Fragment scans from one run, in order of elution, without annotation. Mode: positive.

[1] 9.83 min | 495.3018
	184.071 106
	492.551 88
	493.557 78
	495.302 999

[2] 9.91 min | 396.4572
	184.074 105
	264.269 82
	396.458 999

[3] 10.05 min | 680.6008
	184.070 43
	185.078 20
	186.083 15
	361.280 13
	398.341 57
	399.348 15
	677.413 40
	677.501 28
	678.482 22
	678.591 34
	680.599 999

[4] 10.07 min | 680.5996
	184.073 80
	185.078 12
	398.346 57
	399.346 22
	677.422 22
	677.503 24
	678.411 19
	680.600 999

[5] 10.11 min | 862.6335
	184.073 999
	185.077 71
	264.269 383
	265.272 90
	282.279 73
	502.502 71
	520.510 318
	521.514 121
	844.617 72
	862.635 135

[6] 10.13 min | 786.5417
	184.073 999
	185.076 56
	603.537 44
	605.553 50
	786.541 343

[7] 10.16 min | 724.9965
	97.102 43
	109.100 61
	121.102 42
	135.116 46
	184.073 152
	292.297 45
	308.294 52
	339.290 999
	340.296 158
	390.278 194
	587.541 75
	704.471 47

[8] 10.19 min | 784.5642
	184.073 999
	185.077 50
	641.517 43

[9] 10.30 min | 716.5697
	184.073 998
	185.077 46
	224.238 49
	236.238 329
	237.241 56
	254.248 50
	282.280 236
	283.285 49
	339.290 999
	340.293 211
	380.262 65
	506.497 41
	518.498 110
	519.498 60
	536.508 63

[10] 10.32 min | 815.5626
	184.073 999
	185.077 74
	815.563 539

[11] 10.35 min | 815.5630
	184.073 999
	185.077 75
	815.562 648

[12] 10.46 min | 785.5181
	146.982 144
	184.073 999
	185.075 51
	577.518 54
	599.501 77
	600.506 41
	723.493 100
	724.495 42
	782.567 149
	783.575 83
	785.516 742

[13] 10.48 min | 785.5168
	146.982 186
	184.073 999
	577.522 66
	578.523 48
	599.503 126
	600.508 52
	723.495 153
	724.494 76
	782.567 235
	783.570 159
	785.514 769

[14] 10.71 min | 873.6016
	117.091 11
	157.105 17
	175.129 11
	184.074 93
	186.115 13
	215.148 11
	233.177 11
	389.258 15
	448.296 11
	505.329 17
	563.384 16
	575.497 19
	599.508 11
	621.422 23
	679.459 25
	680.468 11
	737.505 17
	760.577 12
	870.706 12
	873.604 999

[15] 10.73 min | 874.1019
	175.135 9
	184.074 55
	215.144 7
	233.176 15
	331.212 8
	389.251 10
	447.279 10
	505.343 13
	506.347 10
	563.377 20
	575.490 11
	599.507 8
	621.418 14
	679.464 19
	680.455 8
	737.508 11
	795.539 14
	853.594 10
	872.593 77
	874.105 999

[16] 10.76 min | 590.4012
	409.264 31
	587.317 24
	587.552 187
	588.558 75
	590.401 999

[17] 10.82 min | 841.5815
	87.044 117
	99.081 85
	146.983 142
	157.125 142
	184.073 999
	200.120 138
	417.243 173
	475.288 172
	533.346 92
	577.525 90
	591.375 135
	599.499 90
	649.420 155
	707.456 178
	723.499 126
	752.482 84
	765.499 118
	782.571 354
	783.573 149
	820.565 190
	821.056 210
	823.532 101
	841.592 102

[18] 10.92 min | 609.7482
	311.255 34
	313.273 41
	607.529 68
	609.747 999

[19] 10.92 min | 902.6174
	184.072 32
	278.275 20
	296.056 21
	389.263 25
	447.302 26
	505.338 14
	562.559 18
	563.380 22
	601.511 33
	602.532 21
	625.514 17
	679.454 16
	737.496 16
	853.590 22
	872.574 21
	886.662 14
	900.554 20
	902.623 999

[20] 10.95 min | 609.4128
	310.315 19
	313.276 21
	339.292 39
	409.761 18
	447.294 34
	607.540 25
	609.414 999

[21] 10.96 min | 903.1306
	117.091 14
	157.104 10
	175.136 15
	184.073 19
	186.126 19
	273.184 8
	296.052 10
	447.283 8
	448.298 8
	505.337 16
	601.521 23
	621.419 18
	679.459 17
	737.507 14
	796.544 8
	872.582 9
	873.079 13
	900.546 8
	901.618 59
	903.128 999

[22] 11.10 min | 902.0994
	87.044 23
	99.079 10
	200.122 26
	203.126 9
	296.051 8
	305.982 7
	417.244 21
	418.248 10
	475.287 14
	533.328 17
	591.373 14
	601.525 16
	625.516 10
	649.414 21
	650.421 12
	707.459 25
	708.455 20
	737.498 8
	765.505 17
	823.536 13
	824.558 11
	878.600 9
	879.099 11
	881.596 7
	899.130 8
	899.630 11
	900.106 9
	900.528 7
	902.102 999

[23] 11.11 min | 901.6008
	87.048 16
	157.124 9
	200.122 13
	206.137 7
	261.169 7
	296.053 7
	341.310 6
	359.204 7
	400.241 6
	417.246 10
	475.290 19
	476.291 6
	533.334 21
	591.373 12
	592.379 6
	601.526 9
	649.415 24
	650.411 9
	707.454 22
	765.500 10
	766.503 9
	815.024 8
	823.545 19
	878.631 10
	879.099 7
	881.584 7
	899.119 9
	899.630 20
	901.599 999

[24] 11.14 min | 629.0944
	319.224 25
	375.251 32
	563.374 19
	583.398 19
	629.094 999

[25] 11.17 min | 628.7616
	186.124 15
	317.177 23
	319.227 23
	409.258 17
	438.302 20
	447.292 13
	467.309 20
	505.341 20
	563.380 17
	621.423 15
	622.439 19
	625.316 15
	625.404 23
	628.762 999

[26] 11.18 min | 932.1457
	157.099 15
	157.121 17
	164.008 15
	184.073 74
	186.122 14
	244.168 14
	447.300 22
	737.513 18
	760.586 29
	901.599 16
	902.097 14
	930.628 107
	932.149 999

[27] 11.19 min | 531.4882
	424.795 37
	531.488 999

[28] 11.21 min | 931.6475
	115.075 12
	175.133 10
	184.074 38
	186.122 15
	215.146 10
	305.988 9
	326.059 11
	389.243 10
	487.331 10
	505.348 12
	563.376 13
	621.410 11
	679.460 13
	680.463 11
	737.500 16
	738.506 9
	760.592 12
	761.599 10
	844.060 9
	844.569 11
	911.638 12
	931.646 999

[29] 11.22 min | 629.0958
	186.126 8
	317.172 10
	342.216 10
	389.256 11
	390.264 7
	409.265 12
	448.292 7
	467.313 9
	496.837 13
	505.336 11
	585.542 8
	621.423 18
	627.320 8
	629.095 999

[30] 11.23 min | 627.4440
	117.091 311
	389.254 583
	409.266 463
	438.800 338
	447.299 416
	467.315 474
	505.338 451
	563.372 533
	621.418 587
	624.031 956
	624.387 999
	625.041 354
	625.302 820
	625.395 583

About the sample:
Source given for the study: food metagenome
Acquired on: maXis
Sample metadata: setting: solid material, frozen; material: Mouse; method: C18 reverse phase UHPLC, ESI positive, Bruker maXis impact HD; extract: ethanol-water (19:1)
Title: GFOP - Food - Beverage - Data set 1
